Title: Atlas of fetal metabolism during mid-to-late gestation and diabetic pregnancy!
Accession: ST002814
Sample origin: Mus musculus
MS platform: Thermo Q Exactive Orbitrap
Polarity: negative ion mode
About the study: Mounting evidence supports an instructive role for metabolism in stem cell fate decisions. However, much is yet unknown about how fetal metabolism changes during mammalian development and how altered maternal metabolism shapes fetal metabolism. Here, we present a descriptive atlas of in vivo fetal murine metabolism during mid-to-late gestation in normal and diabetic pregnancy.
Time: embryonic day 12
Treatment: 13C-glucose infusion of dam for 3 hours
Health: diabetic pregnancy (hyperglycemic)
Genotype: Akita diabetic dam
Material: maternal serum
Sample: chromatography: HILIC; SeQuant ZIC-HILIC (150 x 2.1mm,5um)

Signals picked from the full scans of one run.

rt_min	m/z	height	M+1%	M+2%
17.18	198.8943	1.8e5	-	-
17.18	154.8941	1.6e5	-	-
17.18	154.9204	1.4e5	-	-
17.18	676.6371	1.4e5	-	-
17.18	159.0048	1.4e5	-	-
17.18	116.9662	1.3e5	-	-
17.18	198.9115	1.3e5	-	-
17.18	736.6389	1.3e5	-	-
17.18	614.6365	1.2e5	-	-
17.18	121.9652	1.2e5	-	-
17.18	182.9089	1.1e5	-	-
17.18	540.7244	9.7e4	-	-
17.18	357.7928	9.6e4	-	-
17.18	179.9279	9.3e4	-	-
17.18	738.6372	8.1e4	-	-
17.18	478.7238	8.0e4	-	-
17.18	236.8438	7.6e4	-	-
17.18	314.8493	6.7e4	-	-
17.18	336.8839	6.7e4	-	-
17.18	700.6819	6.0e4	-	-
17.24	116.9719	6.2e5	-	-
17.24	160.8933	2.1e5	-	-
17.24	259.8777	1.5e5	-	-
17.24	203.9111	1.3e5	-	-
17.24	712.5940	1.3e5	-	-
17.24	154.9076	1.2e5	-	-
17.24	182.9902	9.3e4	-	-
17.24	182.8957	8.2e4	-	-
17.24	310.8369	8.0e4	-	-
17.24	202.9165	7.6e4	-	-
17.24	650.5933	7.5e4	-	-
17.24	640.6812	7.2e4	-	-
17.24	114.9786	6.2e4	-	-
17.24	698.6827	6.1e4	-	-
17.24	74.9724	5.3e4	-	-
17.24	118.9703	4.7e4	-	-
17.24	95.9944	4.3e4	-	-
17.24	238.8838	3.8e4	-	-
17.30	198.8292	1.8e5	-	-
17.30	161.0033	1.3e5	-	-
17.30	236.9590	1.2e5	-	-
17.30	198.9801	1.1e5	-	-
17.30	182.8976	9.5e4	-	-
17.30	154.9663	9.0e4	-	-
17.30	85.0102	6.7e4	-	-
17.30	525.7041	4.5e4	-	-
17.30	340.8284	4.2e4	-	-
17.30	202.9061	4.0e4	-	-
17.30	95.9591	3.8e4	-	-
17.30	184.9875	3.8e4	-	-
17.30	118.9215	3.4e4	-	-
17.30	184.8926	3.3e4	-	-
17.30	190.8902	3.1e4	-	-
17.35	116.9245	5.5e5	-	-
17.35	116.9924	3.6e5	-	-
17.35	72.9851	1.2e5	-	-
17.35	194.9477	1.0e5	-	-
17.35	183.0301	6.7e4	-	-
17.35	150.9578	6.3e4	-	-
17.35	176.9372	5.9e4	-	-
17.35	266.0095	3.8e4	-	-
17.35	144.9528	3.2e4	-	-
17.41	116.9453	3.4e5	-	-
17.41	72.9619	1.1e5	-	-
17.41	160.9728	9.0e4	-	-
17.41	156.9378	7.3e4	-	-
17.41	124.0387	2.4e4	-	-
17.41	125.0228	2.3e4	-	-
17.47	116.9721	2.6e5	-	-
17.47	116.9673	8.7e4	-	-
17.47	160.9627	3.4e4	-	-
17.47	135.0646	1.9e4	-	-
17.52	72.9759	6.6e4	-	-
17.58	182.9796	3.1e4	-	-
17.58	125.9581	1.2e4	-	-
17.64	185.0258	3.1e4	-	-
17.64	520.7271	2.8e4	-	-
17.64	117.9530	2.1e4	-	-
17.64	664.6727	2.1e4	-	-
17.64	702.6289	1.7e4	-	-
17.64	161.9430	1.6e4	-	-
17.64	566.7165	1.4e4	-	-
17.70	548.7442	2.6e4	-	-
17.70	504.7544	2.4e4	-	-
17.70	586.6991	2.3e4	-	-
17.70	380.8205	1.9e4	-	-
17.70	570.7249	1.7e4	-	-
17.70	450.7855	1.5e4	-	-
17.70	526.7618	1.1e4	-	-
17.76	182.9557	6.7e4	-	-
17.76	404.8239	4.4e4	-	-
17.76	182.9975	2.6e4	-	-
17.76	184.9510	2.1e4	-	-
17.76	504.7805	2.1e4	-	-
17.76	488.7802	1.9e4	-	-
17.76	554.7509	1.5e4	-	-
17.76	420.8129	1.3e4	-	-
17.76	486.7835	1.2e4	-	-
17.76	294.8502	1.2e4	-	-
17.82	298.8755	3.6e4	-	-
17.82	426.8057	3.3e4	-	-
17.82	278.8766	3.1e4	-	-
17.82	364.8467	2.0e4	-	-
17.82	360.8219	1.6e4	-	-
17.82	324.8548	1.6e4	-	-
17.82	368.8403	1.4e4	-	-
17.82	266.8916	1.2e4	-	-
17.82	476.7674	1.2e4	-	-
17.88	326.8501	1.8e5	-	-
17.88	304.8683	8.6e4	-	-
17.88	366.8424	8.1e4	-	-
17.88	216.9297	5.4e4	-	-
17.88	282.9018	3.6e4	-	-
17.88	344.8478	2.9e4	-	-
17.88	184.9853	2.4e4	-	-
17.88	388.8500	2.2e4	-	-
17.88	256.8625	2.0e4	-	-
17.88	95.0016	1.4e4	-	-
17.88	386.8243	1.3e4	-	-
17.88	306.8662	1.2e4	-	-
17.95	244.9046	2.3e5	-	-
17.95	432.8140	4.5e4	-	-
17.95	174.9164	2.5e4	-	-
17.95	458.8018	1.7e4	-	-
17.95	410.8191	1.3e4	-	-
18.00	94.9914	6.0e5	-	-
18.00	310.8762	1.1e5	-	-
18.00	350.8686	4.8e4	-	-
18.00	308.8810	1.3e4	-	-
18.00	296.8550	1.3e4	-	-
18.00	480.7812	1.3e4	-	-
18.00	472.8058	1.2e4	-	-
18.00	514.7695	1.2e4	-	-
18.00	205.9154	1.1e4	-	-
18.07	210.9248	5.2e4	-	-
18.07	240.8885	2.7e4	-	-
18.07	94.9687	2.0e4	-	-
18.07	492.7882	1.8e4	-	-
18.07	280.8811	1.5e4	-	-
18.07	408.8060	1.2e4	-	-
18.12	183.0275	7.9e4	-	-
18.12	288.8946	4.1e4	-	-
18.12	250.9176	2.5e4	-	-
18.12	316.8909	1.7e4	-	-
18.12	95.0033	1.6e4	-	-
18.12	470.8076	1.4e4	-	-
18.12	410.8320	1.2e4	-	-
18.12	306.0018	1.1e4	-	-
18.18	222.9097	3.5e4	-	-
18.18	416.8408	2.1e4	-	-
18.18	325.1828	1.5e4	-	-
18.18	393.9549	1.3e4	-	-
18.25	94.9914	6.1e5	-	-
18.25	327.9836	2.0e4	-	-
18.25	101.9792	1.5e4	-	-
18.25	287.9914	1.5e4	-	-
18.25	332.8645	1.3e4	-	-
18.25	192.9144	1.2e4	-	-
18.25	146.9643	1.1e4	-	-
18.30	311.1674	1.7e4	-	-
18.30	240.9206	1.4e4	-	-
18.30	498.7962	1.1e4	-	-
18.42	182.9545	6.9e4	-	-
18.42	182.9382	5.5e4	-	-
18.42	270.8920	5.5e4	-	-
18.42	292.8740	1.8e4	-	-
18.48	328.8739	2.5e4	-	-
18.48	312.9131	1.3e4	-	-
18.48	358.8456	1.2e4	-	-
18.48	264.9072	1.2e4	-	-
18.55	370.8505	3.6e4	23	-
18.55	103.9973	1.8e4	-	-
18.60	228.9305	1.4e5	-	-
18.60	294.9021	4.2e4	-	-
18.60	334.8944	2.2e4	-	-
18.60	184.8947	1.9e4	-	-
18.60	352.8399	1.9e4	-	-
18.60	310.8842	1.5e4	-	-
18.60	348.8699	1.3e4	-	-
18.67	442.8277	1.7e4	-	-
18.67	272.9208	1.2e4	-	-
18.72	188.9378	2.1e5	-	-
18.72	182.9871	7.2e4	-	-
18.72	171.9586	1.4e4	-	-
18.72	430.8166	1.4e4	-	-
18.78	392.8327	2.8e4	-	-
18.78	476.8149	1.7e4	-	-
18.78	536.7805	1.5e4	-	-
18.85	224.9144	2.4e4	-	-
18.85	454.8338	1.5e4	-	-
18.97	206.9484	8.4e4	-	-
18.97	182.8962	7.0e4	-	-
19.02	266.9281	2.9e4	-	-
19.02	182.9795	2.1e4	-	-
19.08	296.8810	1.6e4	-	-
19.15	116.9269	3.4e5	-	-
19.15	194.9044	1.9e5	-	-
19.15	117.9270	3.2e4	-	-
19.15	195.9044	2.7e4	-	-
19.15	105.9342	1.9e4	-	-
